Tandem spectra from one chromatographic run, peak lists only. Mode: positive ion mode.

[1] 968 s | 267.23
95.0850 | 94
109.1008 | 144
113.0594 | 91
123.1165 | 172
137.1322 | 191
151.1477 | 140
165.1270 | 88
165.1633 | 67
179.1428 | 86
183.1375 | 240
221.2259 | 80
231.2101 | 99
249.2208 | 366
267.2311 | 1000

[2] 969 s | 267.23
123.1322 | 107
137.1400 | 108
141.1323 | 40
151.1558 | 116
155.1643 | 53
165.1834 | 107
179.1496 | 64
183.1387 | 167
197.1711 | 51
209.2156 | 67
211.2468 | 79
221.2429 | 161
231.2376 | 158
249.2636 | 1000

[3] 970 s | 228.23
60.0393 | 46
111.1230 | 37
129.1222 | 57
166.1604 | 116
169.1348 | 44
170.1636 | 113
172.2227 | 55
175.1667 | 468
193.1577 | 954
200.1698 | 32
210.1691 | 564
211.1617 | 1000

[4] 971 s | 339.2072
283.1931 | 1000
293.2942 | 125
321.3090 | 635

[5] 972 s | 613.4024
198.2191 | 103
216.2000 | 159
298.1850 | 1000
399.3029 | 822
400.2894 | 104
416.1982 | 256
474.4677 | 97
481.3722 | 592
501.5473 | 429
538.4390 | 161
578.4391 | 131
595.4359 | 302
596.3814 | 383
597.4553 | 101

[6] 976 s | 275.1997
107.0695 | 98
123.1573 | 60
135.0943 | 136
149.0893 | 202
153.1932 | 86
163.1169 | 107
191.1569 | 1000
201.1648 | 139
203.1597 | 67
205.1297 | 418
217.1350 | 111
219.1678 | 278
233.1116 | 74
257.1956 | 949

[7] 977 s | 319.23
137.1712 | 51
149.0529 | 148
151.0956 | 111
175.1707 | 45
179.1527 | 94
191.1724 | 46
193.1464 | 45
197.1536 | 206
207.1625 | 44
217.1093 | 173
261.2273 | 46
263.1916 | 80
273.1772 | 100
301.2090 | 1000

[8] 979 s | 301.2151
149.0491 | 252
175.1399 | 106
179.1233 | 112
188.9995 | 171
201.1345 | 206
217.1289 | 1000
227.1816 | 146
231.1273 | 113
240.3029 | 93
243.2207 | 118
245.1561 | 318
255.1826 | 328
273.2416 | 112
283.2172 | 819

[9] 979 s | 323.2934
109.1399 | 71
123.1073 | 152
151.1317 | 67
163.1430 | 53
165.1651 | 55
181.2314 | 53
211.2213 | 53
239.1701 | 53
263.1811 | 48
265.2369 | 86
267.2383 | 93
277.2929 | 65
287.2691 | 214
305.2939 | 1000

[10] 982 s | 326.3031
284.2942 | 156
298.3096 | 788
326.3047 | 1000

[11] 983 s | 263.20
123.1166 | 48
135.0802 | 92
147.0802 | 18
149.0957 | 51
151.0750 | 82
161.0959 | 36
165.0907 | 64
175.1114 | 106
178.0940 | 23
179.1063 | 58
189.1272 | 36
245.1900 | 36
245.2261 | 38
263.2002 | 1000

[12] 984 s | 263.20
123.1278 | 183
135.0584 | 188
149.0936 | 195
151.1232 | 115
161.0712 | 112
163.1956 | 137
165.1136 | 109
175.1344 | 358
177.1794 | 92
179.1018 | 130
189.2362 | 134
193.1496 | 84
205.1848 | 91
245.2087 | 1000

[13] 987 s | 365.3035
149.1401 | 59
297.1698 | 250
307.3127 | 43
308.2900 | 139
309.3293 | 38
310.2857 | 43
311.2816 | 46
320.3346 | 43
324.2409 | 37
330.3831 | 142
331.3607 | 54
334.3698 | 45
348.3334 | 1000
349.3298 | 427

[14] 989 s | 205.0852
107.1268 | 41
121.1404 | 71
135.1308 | 474
149.1666 | 1000

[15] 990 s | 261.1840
139.1095 | 67
149.1011 | 299
163.1922 | 162
177.1601 | 459
189.2067 | 117
191.1212 | 628
201.2157 | 72
203.1477 | 219
205.1154 | 278
215.2560 | 69
217.1919 | 123
219.1652 | 73
233.2834 | 69
243.1677 | 1000

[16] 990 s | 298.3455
242.2622 | 31
256.2562 | 31
262.2144 | 93
263.2805 | 184
270.3113 | 612
280.3006 | 1000
281.2722 | 386

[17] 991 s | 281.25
109.0894 | 57
123.1220 | 110
137.1065 | 62
151.0601 | 65
165.1583 | 66
197.1454 | 60
205.1711 | 106
206.1033 | 61
207.1489 | 168
225.2180 | 76
245.2451 | 322
246.2591 | 67
263.2382 | 1000
264.2316 | 137

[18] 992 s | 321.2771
123.1026 | 108
137.0664 | 73
149.0774 | 109
151.0844 | 87
195.1090 | 76
209.1420 | 307
219.1289 | 105
223.1411 | 72
237.1760 | 105
263.2226 | 177
265.2523 | 152
275.2030 | 72
285.2805 | 123
303.2287 | 1000

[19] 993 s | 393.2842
271.1566 | 36
335.3756 | 32
337.1071 | 39
375.2830 | 427
376.2616 | 1000

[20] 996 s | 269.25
95.1169 | 48
109.1275 | 127
123.0808 | 119
137.1222 | 92
149.1414 | 102
151.1338 | 64
163.1984 | 63
165.1201 | 59
167.1819 | 77
191.2100 | 59
209.2230 | 50
213.2142 | 55
233.2003 | 716
251.2047 | 1000

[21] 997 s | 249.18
123.1579 | 178
135.0809 | 189
137.0858 | 142
149.0842 | 283
151.0650 | 399
161.1790 | 100
163.1241 | 111
165.1581 | 304
175.1491 | 277
179.1247 | 291
191.1306 | 117
193.1622 | 287
221.2246 | 81
231.1619 | 1000

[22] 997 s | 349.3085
95.0850 | 167
97.0644 | 120
97.1007 | 124
109.1008 | 403
111.1165 | 160
121.1007 | 118
123.0801 | 103
123.1165 | 295
125.0957 | 160
137.1322 | 200
149.0596 | 100
149.1321 | 147
151.1477 | 198
349.3073 | 1000

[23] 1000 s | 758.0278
184.0685 | 270
255.1259 | 240
281.1607 | 167
340.0385 | 424
503.3044 | 125
645.6279 | 251
646.5573 | 584
671.5266 | 147
699.6332 | 187
700.4413 | 154
722.6277 | 751
739.6876 | 333
740.5588 | 1000
741.5469 | 378

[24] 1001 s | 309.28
109.1031 | 133
137.1571 | 54
149.1579 | 70
151.1328 | 109
163.1287 | 48
165.1332 | 86
197.2097 | 53
251.2094 | 317
253.1128 | 130
263.2744 | 65
267.2616 | 59
273.2504 | 240
277.1391 | 81
291.2332 | 1000

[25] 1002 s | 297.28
109.0889 | 71
111.1514 | 45
123.1466 | 83
137.1448 | 138
151.1793 | 122
165.1932 | 91
179.2131 | 45
191.2029 | 52
195.1317 | 55
241.2339 | 99
251.2673 | 110
261.2958 | 331
279.2639 | 1000
280.2770 | 60

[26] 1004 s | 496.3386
104.0817 | 73
184.0619 | 329
478.3647 | 1000
479.3571 | 132

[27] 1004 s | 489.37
105.0694 | 1000
119.0488 | 113
140.1068 | 32
335.2543 | 32
377.2526 | 376

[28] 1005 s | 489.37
105.0585 | 160
119.0351 | 99
229.0590 | 147
247.1104 | 83
265.1044 | 90
293.0501 | 269
335.2255 | 103
369.1523 | 282
377.2450 | 1000
383.1451 | 371
433.3067 | 65
471.3384 | 197
472.3509 | 81
474.3479 | 78

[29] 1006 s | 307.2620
123.1135 | 88
137.0892 | 80
149.1602 | 72
163.1144 | 71
165.1396 | 87
181.1160 | 78
191.2129 | 75
209.1674 | 81
223.2025 | 91
237.1067 | 72
249.2313 | 172
251.1965 | 166
271.1956 | 142
289.2341 | 1000

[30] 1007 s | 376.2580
123.0937 | 70
195.2277 | 80
255.1990 | 61
265.2558 | 66
293.2430 | 154
294.2534 | 60
303.2274 | 92
317.3348 | 55
319.3413 | 87
321.2350 | 139
331.2695 | 154
341.3694 | 102
358.4412 | 113
359.2771 | 1000

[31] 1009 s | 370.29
227.1260 | 730
310.2863 | 84
314.2116 | 80
315.3174 | 44
328.2244 | 44
334.3415 | 63
335.3853 | 36
352.3606 | 635
353.2639 | 1000
353.9014 | 32

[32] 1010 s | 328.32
169.1188 | 153
170.1331 | 140
268.2378 | 34
272.1544 | 53
286.2599 | 32
293.2712 | 37
300.3387 | 47
310.3392 | 1000
311.2365 | 377

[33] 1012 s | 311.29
95.1254 | 249
109.1314 | 538
123.1402 | 354
125.1049 | 143
127.1221 | 186
137.1644 | 287
151.1970 | 1000
165.1813 | 481
179.1914 | 254
191.2281 | 312
205.2480 | 170
233.2748 | 233
275.2764 | 894
293.2935 | 785

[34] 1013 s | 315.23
117.0816 | 449
133.1205 | 133
149.0999 | 298
165.1244 | 137
193.1796 | 150
203.1899 | 171
209.1301 | 116
231.1996 | 219
245.2935 | 131
259.2241 | 438
269.2988 | 121
287.2519 | 137
297.2289 | 1000
298.2678 | 314

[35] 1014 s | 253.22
85.0861 | 103
97.1102 | 60
109.1173 | 114
127.0840 | 123
137.1125 | 166
151.1758 | 197
155.1681 | 65
165.1465 | 109
169.2076 | 109
179.1613 | 98
183.1507 | 63
197.1652 | 129
207.1974 | 264
235.1950 | 1000

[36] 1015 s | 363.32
109.1402 | 63
123.1138 | 85
133.1466 | 63
151.0408 | 62
177.1818 | 72
191.2306 | 59
193.2440 | 54
195.1465 | 229
235.2113 | 68
257.2701 | 68
305.2943 | 102
307.1667 | 261
327.3758 | 84
345.2971 | 1000

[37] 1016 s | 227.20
89.1105 | 85
121.1541 | 83
133.1360 | 242
139.1464 | 125
165.0952 | 611
167.1183 | 96
169.0944 | 597
171.2027 | 83
181.1998 | 121
185.2333 | 85
191.1997 | 793
199.0963 | 98
209.1232 | 1000
210.2068 | 178

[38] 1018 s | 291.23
109.1152 | 62
123.1670 | 53
137.1095 | 45
147.0950 | 70
149.1517 | 45
151.1379 | 92
167.0869 | 37
179.1128 | 54
233.2228 | 52
235.1914 | 112
245.2489 | 122
255.2417 | 97
273.2406 | 1000
274.1854 | 43

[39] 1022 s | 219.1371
131.0852 | 22
135.0801 | 96
145.0646 | 26
147.0802 | 27
149.0594 | 94
149.0958 | 37
163.1477 | 22
173.0957 | 116
175.1113 | 33
177.0906 | 26
190.0986 | 24
191.1062 | 118
201.1269 | 95
219.1374 | 1000

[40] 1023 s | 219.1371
95.1250 | 55
123.1574 | 87
131.1263 | 92
135.1095 | 494
145.1176 | 48
149.1407 | 630
161.2007 | 61
163.1380 | 478
173.1903 | 90
177.1942 | 268
191.1554 | 188
201.1409 | 1000

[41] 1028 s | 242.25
151.1786 | 31
154.1398 | 41
157.1503 | 32
171.2236 | 32
172.1955 | 72
196.2101 | 48
198.2068 | 45
206.2560 | 181
207.2267 | 134
210.1393 | 32
214.1271 | 47
224.1909 | 1000
225.1596 | 369
242.2531 | 221

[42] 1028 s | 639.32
151.0153 | 111
181.0256 | 167
197.0721 | 76
313.1192 | 131
331.1294 | 65
369.1815 | 1000
377.0902 | 128
433.1530 | 222
527.1898 | 196
555.2622 | 121
582.2440 | 83
583.2527 | 579
611.3246 | 892
639.3192 | 461

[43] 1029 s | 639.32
369.2000 | 103
433.1815 | 36
527.3805 | 49
582.4710 | 94
583.3365 | 569
611.4180 | 1000
621.3874 | 63
622.4160 | 59

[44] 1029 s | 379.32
95.0849 | 64
109.1008 | 196
123.1164 | 103
135.1165 | 54
137.1322 | 62
149.0592 | 83
149.1321 | 74
151.1478 | 102
163.1478 | 51
233.2259 | 63
257.1531 | 94
343.2984 | 103
361.3091 | 339
379.3164 | 1000

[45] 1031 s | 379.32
123.0867 | 48
149.0901 | 41
151.0687 | 43
209.1297 | 41
251.2345 | 81
257.1622 | 74
305.2442 | 42
319.2759 | 60
321.3116 | 68
323.1633 | 57
333.2711 | 52
343.2850 | 123
361.3495 | 1000
362.3520 | 43

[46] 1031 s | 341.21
91.0536 | 33
107.0487 | 77
135.0801 | 358
149.0594 | 264
149.0958 | 39
151.0749 | 106
163.1114 | 260
173.0958 | 33
219.1375 | 248
298.3095 | 1000
299.3129 | 327

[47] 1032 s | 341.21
135.0675 | 91
149.1464 | 46
151.1171 | 78
163.1439 | 101
169.2068 | 60
201.1010 | 88
219.1115 | 1000
267.2416 | 36
281.2357 | 46
285.2857 | 104
298.3193 | 102
313.3641 | 60
323.2358 | 448
324.2984 | 36

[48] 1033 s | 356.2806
226.8928 | 86
233.2279 | 170
234.1081 | 239
256.2466 | 62
268.2142 | 634
269.1013 | 66
283.3048 | 70
296.3550 | 67
300.2075 | 142
310.3411 | 61
320.3800 | 80
321.3222 | 94
338.2857 | 638
339.2988 | 1000

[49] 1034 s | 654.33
133.0855 | 128
155.0287 | 59
255.2321 | 72
313.1200 | 109
369.1819 | 295
370.1863 | 345
524.1676 | 81
541.1693 | 83
542.1761 | 258
580.2249 | 154
581.2429 | 144
597.2343 | 112
598.2402 | 1000
636.2911 | 296

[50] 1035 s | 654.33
598.2589 | 111
636.6152 | 120
637.3220 | 1000

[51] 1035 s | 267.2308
95.0850 | 195
109.1008 | 242
113.0592 | 177
123.1165 | 245
137.1322 | 361
141.0906 | 107
151.1478 | 196
165.1269 | 160
179.1426 | 134
183.1375 | 336
221.2261 | 120
231.2102 | 129
249.2208 | 413
267.2311 | 1000

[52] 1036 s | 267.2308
123.1040 | 111
137.1171 | 108
151.1213 | 101
165.1310 | 143
169.1351 | 59
179.1769 | 63
183.1535 | 177
191.1720 | 48
197.1443 | 58
209.1738 | 64
211.1391 | 69
221.1999 | 175
231.1966 | 152
249.2423 | 1000

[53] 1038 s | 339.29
99.0950 | 55
265.2594 | 33
279.2902 | 45
281.3301 | 37
283.1598 | 1000
293.3127 | 206
303.3325 | 57
321.2961 | 900
322.3965 | 41
339.2878 | 79

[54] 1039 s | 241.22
143.1269 | 65
157.1968 | 72
171.1544 | 109
185.1730 | 70
205.1830 | 242
209.2657 | 30
223.2140 | 1000

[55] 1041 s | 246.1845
104.0407 | 66
121.1194 | 75
123.0288 | 66
124.1254 | 115
133.1728 | 186
149.1475 | 109
172.0863 | 83
173.1733 | 101
175.2223 | 117
181.2206 | 87
201.2333 | 84
211.1830 | 118
228.2383 | 257
229.1898 | 1000

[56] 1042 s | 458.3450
121.0645 | 667
133.0856 | 808
147.0800 | 113
149.0957 | 52
163.1124 | 53
165.0907 | 760
177.1120 | 129
209.1168 | 334
227.1274 | 76
247.2053 | 327
271.1537 | 85
291.2312 | 441
315.1793 | 1000
441.3204 | 90

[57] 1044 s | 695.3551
283.2872 | 48
545.6552 | 49
577.4817 | 46
583.4704 | 50
621.6060 | 51
635.4875 | 66
637.3478 | 99
639.3968 | 143
649.0798 | 75
659.5534 | 45
663.6604 | 53
677.7635 | 400
678.5013 | 267
686.7318 | 1000

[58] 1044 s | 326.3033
284.2940 | 179
298.3094 | 766
326.3045 | 1000

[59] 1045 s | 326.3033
183.1052 | 235
270.1658 | 39
284.3184 | 166
290.2939 | 40
298.3355 | 1000
308.3304 | 301
309.3203 | 275

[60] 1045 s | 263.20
97.1006 | 41
123.1164 | 89
135.0800 | 167
147.0801 | 45
149.0956 | 88
151.0748 | 156
161.0957 | 101
165.0905 | 112
175.1112 | 167
179.1062 | 76
189.1269 | 59
245.1890 | 41
245.2260 | 56
263.1997 | 1000

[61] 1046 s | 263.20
123.1021 | 162
135.0463 | 199
149.0935 | 199
151.1100 | 114
161.0902 | 132
163.1094 | 174
165.0923 | 114
175.1252 | 375
177.2131 | 99
179.2245 | 187
189.1896 | 132
205.1492 | 104
207.1822 | 113
245.1716 | 1000

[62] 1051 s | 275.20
111.1164 | 21
135.0802 | 65
149.0595 | 109
153.1270 | 24
177.0907 | 32
187.1117 | 30
191.1062 | 115
191.1788 | 20
201.1271 | 51
205.1220 | 148
215.1428 | 21
219.1377 | 71
257.1896 | 88
275.1996 | 1000

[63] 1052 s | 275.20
135.1384 | 151
149.0394 | 265
153.1605 | 116
163.1763 | 108
177.1105 | 194
189.2055 | 73
191.1227 | 567
201.2250 | 102
203.2060 | 91
205.1073 | 532
217.2657 | 131
219.0998 | 388
233.1473 | 76
257.1914 | 1000

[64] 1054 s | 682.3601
255.2314 | 924
337.0229 | 97
393.0854 | 180
469.1160 | 52
525.1788 | 387
581.2409 | 1000
637.3034 | 142

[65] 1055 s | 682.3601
255.1867 | 116
637.3000 | 1000
664.7908 | 57
665.4388 | 580
673.6592 | 38

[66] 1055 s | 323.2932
123.1283 | 197
137.0756 | 46
149.0941 | 55
151.1674 | 68
165.1425 | 62
177.1664 | 52
179.1316 | 58
191.2037 | 66
211.2538 | 60
239.2640 | 45
265.3026 | 93
267.2806 | 152
287.2774 | 222
305.2899 | 1000

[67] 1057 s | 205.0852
95.1290 | 72
109.1316 | 255
121.0885 | 198
123.1671 | 109
135.1087 | 461
149.0917 | 1000
161.1700 | 80
177.1544 | 92

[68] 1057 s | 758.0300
97.0878 | 62
133.0851 | 137
140.1432 | 78
184.0731 | 139
217.8714 | 52
255.2323 | 192
281.2469 | 422
282.2501 | 492
340.0037 | 1000
429.0792 | 64
500.5679 | 62
541.4311 | 60
645.5396 | 87
646.4523 | 192

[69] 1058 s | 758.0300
281.2275 | 261
339.9526 | 590
503.1622 | 69
645.5670 | 299
646.5202 | 1000
655.5123 | 72
671.5023 | 154
697.4720 | 77
711.5363 | 72
722.4374 | 657
723.5844 | 92
739.6224 | 194
740.6249 | 977
741.6127 | 300

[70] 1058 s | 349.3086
95.0850 | 284
97.0643 | 286
97.1007 | 180
109.1008 | 707
111.1164 | 282
121.1008 | 138
123.0801 | 210
123.1165 | 478
125.0957 | 196
137.1322 | 269
149.1321 | 198
151.1477 | 320
165.1633 | 120
349.3083 | 1000

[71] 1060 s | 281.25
137.1225 | 93
151.1453 | 114
165.1591 | 85
169.0691 | 86
179.1731 | 96
183.2253 | 95
197.1225 | 115
205.1584 | 78
207.1750 | 203
225.1453 | 104
235.2126 | 386
245.2463 | 263
263.2367 | 1000
264.2297 | 165

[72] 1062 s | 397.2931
271.1540 | 1000
275.1410 | 83
291.2285 | 35
309.3317 | 56
333.4091 | 31
337.3344 | 52
341.2285 | 30
351.2836 | 107
355.2215 | 177
361.3784 | 54
379.2733 | 375

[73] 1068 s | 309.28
109.1034 | 164
123.0839 | 87
137.1826 | 71
149.1089 | 66
151.1304 | 131
163.2069 | 57
183.2218 | 51
225.2615 | 53
233.2289 | 79
251.2300 | 354
253.1245 | 107
273.2664 | 279
277.2831 | 60
291.2744 | 1000

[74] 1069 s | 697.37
305.3289 | 39
323.2601 | 103
565.3710 | 47
591.1160 | 197
610.4712 | 30
637.3870 | 188
638.4292 | 42
639.3517 | 1000
641.4011 | 30
679.6632 | 104
680.5226 | 150
688.9891 | 37

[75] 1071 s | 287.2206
135.0808 | 182
149.1561 | 220
163.2065 | 144
165.2139 | 163
175.2187 | 144
177.1899 | 177
189.1931 | 116
191.1075 | 113
203.1258 | 415
217.2034 | 241
231.2563 | 474
245.1537 | 126
259.3009 | 101
269.2338 | 1000

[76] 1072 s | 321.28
109.1350 | 76
149.0397 | 108
151.1408 | 77
181.2306 | 75
193.1974 | 71
195.1368 | 77
209.1559 | 876
237.2459 | 89
251.1374 | 82
263.2073 | 122
265.1739 | 174
275.3055 | 73
285.2102 | 131
303.2590 | 1000

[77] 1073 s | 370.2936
227.1414 | 885
248.2099 | 30
352.3088 | 229
353.2588 | 1000

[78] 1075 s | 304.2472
135.1646 | 77
149.1614 | 76
177.1620 | 93
192.1606 | 102
203.2337 | 69
206.2559 | 79
220.2254 | 96
233.0556 | 97
248.2621 | 202
258.2953 | 119
262.3210 | 69
269.3146 | 125
286.3103 | 1000
287.2976 | 477

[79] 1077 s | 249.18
109.0972 | 145
123.1199 | 208
135.1143 | 173
149.1221 | 147
151.0993 | 210
161.1856 | 98
163.1190 | 251
165.1636 | 213
175.1230 | 253
179.1358 | 260
191.1667 | 120
193.2132 | 311
221.1343 | 91
231.1908 | 1000

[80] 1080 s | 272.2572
61.9497 | 366
254.2315 | 175
255.2213 | 1000

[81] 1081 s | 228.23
129.1537 | 35
133.1066 | 51
134.1428 | 49
166.1168 | 127
175.2143 | 388
192.2335 | 124
193.1838 | 878
210.2380 | 404
211.1827 | 1000
211.7988 | 33

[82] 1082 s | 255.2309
137.0484 | 34
143.1629 | 45
171.1297 | 87
185.1902 | 91
195.1436 | 479
199.2291 | 141
213.2608 | 38
219.1967 | 225
223.1940 | 31
237.2597 | 1000
255.2294 | 45

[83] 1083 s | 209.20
109.1381 | 51
121.1242 | 57
123.1540 | 58
139.0967 | 128
149.0464 | 521
151.2001 | 93
165.1808 | 47
167.1120 | 360
173.1723 | 31
181.2097 | 84
182.2368 | 95
191.0901 | 1000

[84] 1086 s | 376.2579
149.1302 | 75
209.2561 | 136
233.2684 | 96
247.1879 | 141
292.3153 | 85
293.2304 | 435
302.2802 | 238
303.2517 | 81
316.3808 | 84
341.3135 | 96
348.4301 | 262
357.4222 | 147
358.3069 | 1000
359.2943 | 399

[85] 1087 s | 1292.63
291.0468 | 67
655.4279 | 196
659.4802 | 97
974.5449 | 1000
975.1708 | 353
985.8447 | 96
986.4854 | 139
1088.6691 | 87
1149.9540 | 55
1213.1628 | 85
1225.3007 | 98
1233.1764 | 165
1274.1949 | 55
1276.0646 | 59

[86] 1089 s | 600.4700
97.1006 | 38
111.1165 | 38
117.0908 | 123
133.0856 | 1000
140.1430 | 100
169.1942 | 31
177.1117 | 231
184.0730 | 252
255.2314 | 62
256.2356 | 41
460.4117 | 78
487.4224 | 49

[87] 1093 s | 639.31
369.1814 | 106
393.0855 | 43
394.0887 | 81
395.0909 | 72
526.1829 | 137
527.1854 | 309
582.2446 | 206
583.2477 | 1000
611.3247 | 99
639.3123 | 185

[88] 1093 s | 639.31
582.3652 | 211
583.2598 | 1000
611.3484 | 150

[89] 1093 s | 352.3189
95.0850 | 315
97.1006 | 75
109.1008 | 267
121.1008 | 73
123.1165 | 204
135.1164 | 66
137.1322 | 106
141.1270 | 65
142.1587 | 92
151.1477 | 68
307.2983 | 95
317.2831 | 231
335.2935 | 1000
352.3239 | 191

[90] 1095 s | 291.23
95.0850 | 54
109.1008 | 101
121.1007 | 58
123.1163 | 65
135.0800 | 40
137.1324 | 36
147.1165 | 113
167.1427 | 38
195.1375 | 57
245.2260 | 127
255.2099 | 119
273.2207 | 454
273.2571 | 36
291.2309 | 1000

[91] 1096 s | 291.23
147.1827 | 55
151.1020 | 61
167.1365 | 30
195.1519 | 34
235.1615 | 62
245.2180 | 138
255.2639 | 136
273.2102 | 1000
273.9081 | 57

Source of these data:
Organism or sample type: Homo sapiens
Instrument: LTQ Orbitrap Velos
Study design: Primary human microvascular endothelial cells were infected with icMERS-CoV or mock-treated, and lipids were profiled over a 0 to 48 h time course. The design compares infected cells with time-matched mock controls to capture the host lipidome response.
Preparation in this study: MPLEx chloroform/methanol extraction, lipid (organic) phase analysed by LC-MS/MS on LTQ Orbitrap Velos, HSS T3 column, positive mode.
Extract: MPLEx chloroform phase (lipids)
Material: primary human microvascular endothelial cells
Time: 48 h
Method: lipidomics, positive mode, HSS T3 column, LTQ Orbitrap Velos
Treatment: icMERS-CoV infection
Study: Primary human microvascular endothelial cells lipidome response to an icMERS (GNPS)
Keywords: omics, lipidomics, MERS-CoV
MassIVE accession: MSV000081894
